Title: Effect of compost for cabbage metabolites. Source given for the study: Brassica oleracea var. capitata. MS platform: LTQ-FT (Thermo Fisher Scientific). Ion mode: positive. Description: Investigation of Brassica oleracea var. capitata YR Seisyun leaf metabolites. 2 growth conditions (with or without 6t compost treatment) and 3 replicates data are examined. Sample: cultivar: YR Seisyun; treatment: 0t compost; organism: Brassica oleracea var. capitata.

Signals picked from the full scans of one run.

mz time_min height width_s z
376.038 53.71 8.4e5 59 -
727.364 53.71 2.9e5 173 -
1124.611 53.71 7.6e4 291 -
824.553 53.84 1.0e5 20 1
376.039 53.86 8.4e5 6 1
235.180 53.86 6.1e5 23 -
236.184 54.04 1.3e5 34 -
376.038 54.07 8.0e5 25 1
235.180 54.07 6.3e5 11 1
380.032 54.07 2.2e5 54 1
378.035 54.33 7.3e5 36 1
235.180 54.33 5.9e5 13 -
236.184 54.42 1.4e5 8 -
766.548 54.42 1.4e5 26 1
235.176 54.44 8.9e4 12 -
379.038 54.50 9.0e4 13 -
235.180 54.53 5.9e5 12 -
235.180 54.66 6.1e5 19 -
236.184 54.74 1.4e5 8 -
934.648 54.92 6.3e4 17 1
378.035 54.95 6.6e5 9 -
377.041 54.95 1.2e5 11 -
188.020 55.03 5.7e4 20 -
609.281 55.06 2.7e6 20 1
376.038 55.06 1.7e6 10 -
378.035 55.06 1.5e6 10 1
235.180 55.06 8.8e5 12 1
540.612 55.06 6.9e5 12 3
1101.700 55.06 4.6e5 20 1
810.374 55.06 1.8e5 22 2
551.352 55.06 1.1e5 12 2
304.641 55.06 9.2e4 13 -
1361.265 55.06 7.7e4 18 2
810.436 55.06 7.2e4 18 -
382.029 55.06 6.0e4 12 -
810.416 55.08 1.1e6 22 2
309.997 55.08 2.4e5 10 1
810.399 55.08 1.8e5 22 2
625.276 55.08 8.1e4 22 1
609.238 55.08 7.9e4 22 -
818.916 55.08 6.2e4 23 -
188.019 55.08 6.1e4 5 -
236.184 55.11 1.7e5 50 -
810.939 55.14 6.9e4 18 1
1360.764 55.14 5.4e4 18 -
236.184 55.17 1.3e5 10 -
818.414 55.17 8.6e4 22 -
376.040 55.20 5.1e5 7 -
235.183 55.20 6.9e4 15 1
308.001 55.23 7.9e5 12 1
311.995 55.23 2.1e5 13 1
307.998 55.31 1.3e5 28 -
307.994 55.31 7.7e4 19 1
265.954 55.31 5.6e4 8 -
376.039 55.39 9.8e4 10 -
308.001 55.42 5.3e5 10 1
311.001 55.45 7.8e4 15 -
265.954 55.48 5.3e4 19 -
309.004 55.56 5.9e4 7 -
609.269 55.68 7.4e4 10 1
309.997 55.73 6.5e5 19 1
235.180 55.73 3.0e5 20 1
376.038 55.73 1.2e5 7 -
307.998 55.73 1.2e5 10 -
540.612 55.73 1.1e5 7 -
378.035 55.73 1.1e5 15 -
309.004 55.73 1.0e5 8 1
265.954 55.73 6.7e4 29 -
267.951 55.73 5.8e4 8 -
308.002 55.85 3.4e5 10 1
311.995 55.94 1.1e5 17 1
378.035 55.94 6.8e4 17 -
376.039 56.13 8.6e4 9 -
311.001 56.13 7.0e4 31 -
308.001 56.16 5.1e5 21 -
378.036 56.16 8.3e4 5 1
309.004 56.28 7.2e4 14 -
378.035 56.28 7.2e4 17 -
376.038 56.51 8.6e4 26 1
311.995 56.54 1.3e5 9 1
311.001 56.54 6.8e4 14 -
308.001 56.60 6.4e5 10 1
235.180 56.60 2.6e5 40 1
378.036 56.60 9.7e4 7 -
311.002 56.60 8.7e4 10 -
304.641 56.60 5.1e4 31 2
